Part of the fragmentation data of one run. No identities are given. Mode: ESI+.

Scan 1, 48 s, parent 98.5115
mid-size peaks, 5 to 25%: 88.004	97.009
big peaks, over 25%: 87.003	96.009

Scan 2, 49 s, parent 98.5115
mid-size peaks, 5 to 25%: 95.002	97.011
big peaks, over 25%: 87.003	96.009

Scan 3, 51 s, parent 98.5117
mid-size peaks, 5 to 25%: 86.006	88.006	90.027	90.946	95.013
big peaks, over 25%: 87.004	96.010

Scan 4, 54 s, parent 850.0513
mid-size peaks, 5 to 25%: 155.966	163.039	177.053	245.933	282.884	431.951	523.749	543.969	563.956	593.833	809.002	809.043	850.039
big peaks, over 25%: 807.999

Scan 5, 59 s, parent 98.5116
mid-size peaks, 5 to 25%: 77.917	77.996	86.007	90.010
big peaks, over 25%: 87.004	96.008

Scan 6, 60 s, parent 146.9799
mid-size peaks, 5 to 25%: 84.043	90.943	93.933	105.965	113.964	118.942	119.942	131.976	133.966	134.026	134.040	136.953
big peaks, over 25%: 123.964	146.981

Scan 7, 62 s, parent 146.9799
mid-size peaks, 5 to 25%: 82.933	113.962	114.097	121.964	122.970	128.950	129.126	133.957	134.009	136.953	141.090
big peaks, over 25%: 118.942	123.962	146.982

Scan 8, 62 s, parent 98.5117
mid-size peaks, 5 to 25%: 88.947
big peaks, over 25%: 87.003	96.009

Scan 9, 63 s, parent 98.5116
mid-size peaks, 5 to 25%: 86.005	90.945
big peaks, over 25%: 87.005	96.009

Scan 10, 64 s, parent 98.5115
mid-size peaks, 5 to 25%: 84.021	88.005	90.946	95.011
big peaks, over 25%: 77.997	87.003	96.008

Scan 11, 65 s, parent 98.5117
mid-size peaks, 5 to 25%: 77.998	88.038
big peaks, over 25%: 87.002	96.009

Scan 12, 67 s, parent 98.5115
mid-size peaks, 5 to 25%: 88.953	90.949
big peaks, over 25%: 87.004	96.008

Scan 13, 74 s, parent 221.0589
mid-size peaks, 5 to 25%: 101.025	129.022	137.098	149.992	150.967	157.975	159.971	185.070	185.092	187.094	187.965	197.952
big peaks, over 25%: 186.089	221.062

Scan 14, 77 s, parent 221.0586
small peaks, up to 5%: 179.085	186.936	194.955	198.991
mid-size peaks, 5 to 25%: 120.084	146.921	169.045	185.080	191.998	204.089
big peaks, over 25%: 186.091	221.061

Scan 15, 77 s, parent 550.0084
mid-size peaks, 5 to 25%: 105.034	115.960	151.050	213.117	233.030	312.067	363.031	422.778	473.736	508.856	525.992	527.990
big peaks, over 25%: 147.044	526.991

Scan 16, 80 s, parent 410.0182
big peaks, over 25%: 105.033	127.040	147.043	199.036	222.011	224.989	233.025	249.001	262.008	278.998	315.857	321.179	323.253	386.999

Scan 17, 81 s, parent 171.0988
small peaks, up to 5%: 108.962	147.959
mid-size peaks, 5 to 25%: 89.940	130.967	131.981	148.972	151.947	153.161	167.025
big peaks, over 25%: 171.099

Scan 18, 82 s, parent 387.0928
small peaks, up to 5%: 105.032	138.050	147.037	149.042	179.070	211.000	233.003	290.783	305.019	330.655	332.897
mid-size peaks, 5 to 25%: 145.027	178.059
big peaks, over 25%: 177.055

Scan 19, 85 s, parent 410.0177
mid-size peaks, 5 to 25%: 176.941
big peaks, over 25%: 105.033	145.028	177.051	199.033	233.029	252.971	255.000	266.993	324.999	349.023	359.997	368.990	386.993

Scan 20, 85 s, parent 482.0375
mid-size peaks, 5 to 25%: 149.071	178.050	204.886	229.989	248.946	291.002	309.025	327.055	329.020	383.005	441.018
big peaks, over 25%: 145.030	177.054	459.016

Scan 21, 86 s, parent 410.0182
big peaks, over 25%: 105.031	117.034	123.045	160.958	177.052	177.074	205.194	233.024	254.993	278.989	324.998	340.986	342.012	392.481

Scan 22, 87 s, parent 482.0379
mid-size peaks, 5 to 25%: 145.027	178.056	187.005	248.985	272.990	290.997	303.003	309.011	327.014	333.006	404.983	441.016	459.016
big peaks, over 25%: 177.054

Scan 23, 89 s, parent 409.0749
mid-size peaks, 5 to 25%: 105.029	116.986	145.028	162.010	162.052	199.040	204.006	215.011	254.996	260.112	261.993	338.004
big peaks, over 25%: 177.056	409.077

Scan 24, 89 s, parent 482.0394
mid-size peaks, 5 to 25%: 178.056	249.988	290.996	305.007	397.027	403.995	404.991	423.008	441.012	442.010	459.020	460.025
big peaks, over 25%: 145.028	177.054

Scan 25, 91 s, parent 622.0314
small peaks, up to 5%: 125.988	145.035	241.952	245.941	246.918	247.926	287.949	331.952	351.963	393.967	475.998
mid-size peaks, 5 to 25%: 540.008	558.021
big peaks, over 25%: 622.031

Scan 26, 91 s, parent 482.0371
mid-size peaks, 5 to 25%: 117.034	145.025	149.061	323.025	327.012	396.977	397.027	413.024
big peaks, over 25%: 177.055	178.059	290.990	404.993	441.014	459.024

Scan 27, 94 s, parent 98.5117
mid-size peaks, 5 to 25%: 88.005
big peaks, over 25%: 86.006	87.002	96.008

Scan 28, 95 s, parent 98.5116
big peaks, over 25%: 87.005	96.009

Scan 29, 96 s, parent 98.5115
mid-size peaks, 5 to 25%: 86.007	88.003	89.008	90.946	95.011	96.089
big peaks, over 25%: 87.003	96.009

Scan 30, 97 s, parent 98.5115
small peaks, up to 5%: 95.015
mid-size peaks, 5 to 25%: 80.939	82.998	86.005	88.004
big peaks, over 25%: 87.004	96.009

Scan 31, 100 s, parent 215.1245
mid-size peaks, 5 to 25%: 111.043	131.974	132.961	136.039	150.965	155.068	155.125	172.110	173.986	190.015	192.962	197.151	208.012
big peaks, over 25%: 215.125

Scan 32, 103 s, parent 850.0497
mid-size peaks, 5 to 25%: 228.914	245.938	359.967	380.010	417.872	441.989	510.191	671.097	675.974	693.992	809.018	850.055
big peaks, over 25%: 177.054	808.000

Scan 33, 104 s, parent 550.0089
mid-size peaks, 5 to 25%: 113.965	147.024	194.886	220.075	223.110	244.928	313.149	382.049	526.501	527.499	538.514
big peaks, over 25%: 115.958	177.054	526.995

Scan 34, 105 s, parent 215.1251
mid-size peaks, 5 to 25%: 77.038	83.048	105.033	114.949	123.039	127.035	149.932	150.967	155.978	173.983	174.052	192.999	211.087
big peaks, over 25%: 215.126

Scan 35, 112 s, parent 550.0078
mid-size peaks, 5 to 25%: 177.054	205.116	207.063	247.936	441.035	513.099	525.997	527.985	528.498	536.998	538.495	547.712
big peaks, over 25%: 526.993	527.490

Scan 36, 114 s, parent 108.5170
small peaks, up to 5%: 77.998	95.987	96.122	100.942
mid-size peaks, 5 to 25%: 90.946	98.014	99.949	105.017
big peaks, over 25%: 87.004	96.009

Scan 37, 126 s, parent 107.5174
big peaks, over 25%: 84.045	86.007	105.001

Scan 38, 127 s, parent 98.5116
small peaks, up to 5%: 87.056	88.041
mid-size peaks, 5 to 25%: 86.006	88.021	90.952
big peaks, over 25%: 87.003	96.009

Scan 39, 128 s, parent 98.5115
small peaks, up to 5%: 86.004	88.004	89.960	97.004
mid-size peaks, 5 to 25%: 77.999	82.999	90.950
big peaks, over 25%: 87.004	96.009

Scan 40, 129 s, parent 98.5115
mid-size peaks, 5 to 25%: 95.014
big peaks, over 25%: 87.004	96.010

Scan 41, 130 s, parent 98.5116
small peaks, up to 5%: 89.948	96.030	96.936	97.003
mid-size peaks, 5 to 25%: 77.999	82.999	90.947	95.015
big peaks, over 25%: 87.004	96.008

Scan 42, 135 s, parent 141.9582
mid-size peaks, 5 to 25%: 85.027	90.947	100.945	107.950	114.972	118.939	130.951
big peaks, over 25%: 109.097	113.963	125.961	128.941	130.969	131.972	141.961

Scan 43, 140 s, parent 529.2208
mid-size peaks, 5 to 25%: 119.048	137.049	147.064	148.084	174.953	184.092	191.121	230.094	233.113	457.139	482.276
big peaks, over 25%: 160.075	177.054	529.216

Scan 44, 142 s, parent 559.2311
small peaks, up to 5%: 192.036	229.082	260.089	346.832	369.124	488.042	513.970	557.217
mid-size peaks, 5 to 25%: 160.073	175.041	191.120	208.072
big peaks, over 25%: 207.066	559.233

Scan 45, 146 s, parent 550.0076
mid-size peaks, 5 to 25%: 115.961	159.015	247.933	351.128	416.042	442.888	446.125	470.973	528.002	541.013
big peaks, over 25%: 133.971	525.991	526.993	527.488

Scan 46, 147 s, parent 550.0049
mid-size peaks, 5 to 25%: 115.961	133.972	149.021	177.058	241.050	247.015	273.949	295.105	327.924	399.066	414.097	484.292	529.218
big peaks, over 25%: 526.993

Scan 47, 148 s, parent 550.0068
mid-size peaks, 5 to 25%: 74.929	115.939	115.959	116.964	144.906	321.926	375.975	381.273	399.875	526.000	548.242
big peaks, over 25%: 133.969	526.994	527.489

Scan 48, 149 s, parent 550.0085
mid-size peaks, 5 to 25%: 74.931	85.029	115.959	129.055	133.968	189.043	369.072	425.882	508.594	511.116	526.487	527.501	527.987
big peaks, over 25%: 526.992

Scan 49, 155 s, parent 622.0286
small peaks, up to 5%: 145.040	291.961	311.949	318.108	415.973	541.005
mid-size peaks, 5 to 25%: 245.945	309.948	317.061	393.974	455.997	540.012	558.016
big peaks, over 25%: 622.034

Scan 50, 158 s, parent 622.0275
small peaks, up to 5%: 204.076	210.921	212.922	269.929	274.935	285.954	287.942	349.960	381.049	558.018
mid-size peaks, 5 to 25%: 317.068	476.000	540.001
big peaks, over 25%: 622.030

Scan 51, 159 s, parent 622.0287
small peaks, up to 5%: 164.999	244.921	269.930	309.951	318.074	369.024
mid-size peaks, 5 to 25%: 85.029	246.056	271.056	329.960	479.111	540.012
big peaks, over 25%: 317.064	622.027

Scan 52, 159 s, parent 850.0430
mid-size peaks, 5 to 25%: 172.113	191.119	229.921	245.943	357.030	431.946	448.051	543.970	579.173	590.692	648.204	694.042	808.107
big peaks, over 25%: 808.004

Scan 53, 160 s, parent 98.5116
mid-size peaks, 5 to 25%: 77.998	90.950
big peaks, over 25%: 87.004	96.010

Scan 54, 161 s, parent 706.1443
mid-size peaks, 5 to 25%: 394.038
big peaks, over 25%: 145.028	177.052	341.985	373.018	391.013	393.028	443.041	519.084	520.053	681.112	683.124	684.135	685.123

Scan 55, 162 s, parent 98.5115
small peaks, up to 5%: 90.946
mid-size peaks, 5 to 25%: 77.002	78.000	86.008	90.008	95.013
big peaks, over 25%: 87.003	96.009

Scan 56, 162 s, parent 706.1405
mid-size peaks, 5 to 25%: 374.001	520.058	665.103	682.130
big peaks, over 25%: 342.992	375.016	391.009	393.028	429.026	431.040	519.054	681.120	683.132	684.124

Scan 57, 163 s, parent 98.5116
small peaks, up to 5%: 82.996	86.005	88.002	90.952	95.005	95.986	97.008
mid-size peaks, 5 to 25%: 77.996
big peaks, over 25%: 87.004	96.008

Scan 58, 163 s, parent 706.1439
mid-size peaks, 5 to 25%: 234.989	342.989	357.004	429.024	441.023	520.062	665.107	681.111	684.132
big peaks, over 25%: 177.054	375.017	393.026	519.057	683.127

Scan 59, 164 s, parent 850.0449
mid-size peaks, 5 to 25%: 177.059	189.102	233.909	283.792	314.060	355.952	381.026	383.112	391.007	417.492	701.903	740.709	807.957
big peaks, over 25%: 808.008

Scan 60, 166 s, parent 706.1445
mid-size peaks, 5 to 25%: 177.054	341.984	342.989	375.017	394.030	417.027	443.042	453.026	459.037	681.132
big peaks, over 25%: 393.029	519.062	683.126	684.133

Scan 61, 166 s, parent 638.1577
mid-size peaks, 5 to 25%: 147.067	330.045	417.028	429.027	449.149	465.139
big peaks, over 25%: 85.027	129.055	177.053	303.087	393.029	484.100	519.062	635.195

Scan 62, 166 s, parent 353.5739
mid-size peaks, 5 to 25%: 127.036	129.047	154.025	229.056	244.968	252.034	277.032	282.972	301.073	343.088
big peaks, over 25%: 153.018	177.053	277.002	303.084

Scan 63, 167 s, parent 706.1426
mid-size peaks, 5 to 25%: 177.054	341.985	342.989	357.003	429.026	520.060	665.117	681.132
big peaks, over 25%: 375.017	393.027	417.026	519.060	683.127	684.127

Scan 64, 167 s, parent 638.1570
mid-size peaks, 5 to 25%: 266.956	301.071	342.992	356.996	417.019	509.011
big peaks, over 25%: 85.028	129.054	147.066	153.019	177.052	303.088	519.059	635.180

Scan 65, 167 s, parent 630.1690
mid-size peaks, 5 to 25%: 129.053	259.050	304.085	375.051	378.045	395.077	465.136
big peaks, over 25%: 153.017	301.074	303.084	377.061	476.123	611.192	630.173

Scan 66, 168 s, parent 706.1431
mid-size peaks, 5 to 25%: 341.980	417.026	427.005	429.027	431.044	519.049	663.100
big peaks, over 25%: 373.002	391.010	393.026	681.111	682.113	683.127	684.127

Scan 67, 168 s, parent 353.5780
mid-size peaks, 5 to 25%: 146.973	153.019	195.981	200.985	218.995	219.043	259.027	287.052	288.959	300.995	303.104	306.070
big peaks, over 25%: 286.046	301.072

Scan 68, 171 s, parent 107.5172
big peaks, over 25%: 86.006	89.053	95.011

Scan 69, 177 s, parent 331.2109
mid-size peaks, 5 to 25%: 105.037	128.010	137.132	149.056	161.132	163.135	217.006	229.051	255.875	264.870	269.091	283.889
big peaks, over 25%: 329.194	331.213

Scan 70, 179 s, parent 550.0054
mid-size peaks, 5 to 25%: 133.967	263.078	302.982	312.756	360.093	382.060	383.083	387.069	471.032	503.114	531.344
big peaks, over 25%: 115.958	526.995	527.505

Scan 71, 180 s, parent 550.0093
mid-size peaks, 5 to 25%: 184.945	226.862	307.079	314.116	333.126	347.067	411.083	456.903	471.487	525.979	527.494	548.270
big peaks, over 25%: 133.969	526.995

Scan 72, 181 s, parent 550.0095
mid-size peaks, 5 to 25%: 115.956	177.051	178.056	207.067	235.977	346.966	468.116	494.529	495.024	527.133	527.483	538.520	538.997
big peaks, over 25%: 526.988

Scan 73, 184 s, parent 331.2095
small peaks, up to 5%: 124.954	128.000	208.886	218.865	254.881	264.870	266.915	268.069	329.158
mid-size peaks, 5 to 25%: 149.061	177.057	282.882
big peaks, over 25%: 329.195	331.212

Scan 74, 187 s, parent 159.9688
mid-size peaks, 5 to 25%: 89.965	101.963	108.959	113.965	116.978	118.943	120.030	125.961	133.995	137.964	141.050	146.965
big peaks, over 25%: 141.956	159.968

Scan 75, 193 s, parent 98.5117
small peaks, up to 5%: 79.013	90.946
mid-size peaks, 5 to 25%: 77.999	86.007	88.010	95.011
big peaks, over 25%: 87.005	96.008

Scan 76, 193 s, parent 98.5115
small peaks, up to 5%: 77.000	77.999	88.002	88.953	97.010
mid-size peaks, 5 to 25%: 86.004	90.946
big peaks, over 25%: 87.003	96.009

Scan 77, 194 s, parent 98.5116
small peaks, up to 5%: 77.998	86.005	89.942	96.131
mid-size peaks, 5 to 25%: 87.053	95.009	97.006
big peaks, over 25%: 87.004	96.009

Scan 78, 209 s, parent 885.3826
mid-size peaks, 5 to 25%: 157.094	162.048	177.050	187.110	206.043	217.136	261.105	286.152	330.146	331.148	337.118	376.161	385.175
big peaks, over 25%: 885.378

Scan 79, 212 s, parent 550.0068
mid-size peaks, 5 to 25%: 115.963	154.996	174.057	177.058	202.960	293.105	319.937	358.080	359.073	411.061	505.995	525.987	527.502
big peaks, over 25%: 526.990

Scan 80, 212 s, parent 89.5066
small peaks, up to 5%: 86.983
mid-size peaks, 5 to 25%: 77.998	86.005
big peaks, over 25%: 87.004

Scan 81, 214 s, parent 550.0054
mid-size peaks, 5 to 25%: 133.974	151.948	177.054	197.131	202.960	217.151	320.919	342.162	370.940	464.703	497.130	527.475
big peaks, over 25%: 115.958	526.996

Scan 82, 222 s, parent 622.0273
small peaks, up to 5%: 207.069	237.000	285.101	292.023	300.145	365.097	558.014
mid-size peaks, 5 to 25%: 274.931	287.953	289.799	291.940	477.986	540.000
big peaks, over 25%: 622.031

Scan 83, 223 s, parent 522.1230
small peaks, up to 5%: 298.226	302.824	380.116	422.070	427.156	436.122	478.123
mid-size peaks, 5 to 25%: 111.086	231.049	275.071	367.191	468.160
big peaks, over 25%: 274.072	522.128

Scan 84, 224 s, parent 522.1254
small peaks, up to 5%: 151.014	188.928	206.981	215.025	272.111	275.994
mid-size peaks, 5 to 25%: 203.057	259.047	274.012	275.071	286.995	287.087
big peaks, over 25%: 274.071	522.118

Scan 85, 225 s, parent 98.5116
small peaks, up to 5%: 86.982	87.110	88.005	90.955	96.118	97.007
mid-size peaks, 5 to 25%: 77.999	86.005	95.008
big peaks, over 25%: 87.004	96.009

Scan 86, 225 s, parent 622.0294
small peaks, up to 5%: 543.027	551.086	558.019
mid-size peaks, 5 to 25%: 196.884	212.906	267.937	269.960	274.935	351.939	446.060	513.484	540.000	603.169
big peaks, over 25%: 622.029

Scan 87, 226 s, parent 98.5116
mid-size peaks, 5 to 25%: 77.998	82.997	85.020	86.008	88.022	90.919	94.989	95.010
big peaks, over 25%: 87.004	96.011

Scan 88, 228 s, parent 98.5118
small peaks, up to 5%: 78.052	82.991	90.948	97.007
mid-size peaks, 5 to 25%: 77.999	90.007	95.005
big peaks, over 25%: 87.004	96.009

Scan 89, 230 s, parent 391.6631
mid-size peaks, 5 to 25%: 136.067	171.063	220.007	229.076	271.117	305.125	311.124	312.114	313.115	324.144	372.656	382.652	383.164
big peaks, over 25%: 391.666

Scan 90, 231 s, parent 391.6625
small peaks, up to 5%: 193.132	202.075	210.159	220.089	253.788	314.279	360.655	373.651	376.656	389.136
mid-size peaks, 5 to 25%: 377.161	382.665	383.158
big peaks, over 25%: 391.663

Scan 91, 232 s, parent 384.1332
mid-size peaks, 5 to 25%: 127.036	159.082	208.056	243.078	244.062	276.110	284.908	294.052	325.664	338.880	374.683	375.169
big peaks, over 25%: 130.064	384.135

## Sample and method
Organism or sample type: Citrus sinensis
Acquired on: maXis 4G
Sample: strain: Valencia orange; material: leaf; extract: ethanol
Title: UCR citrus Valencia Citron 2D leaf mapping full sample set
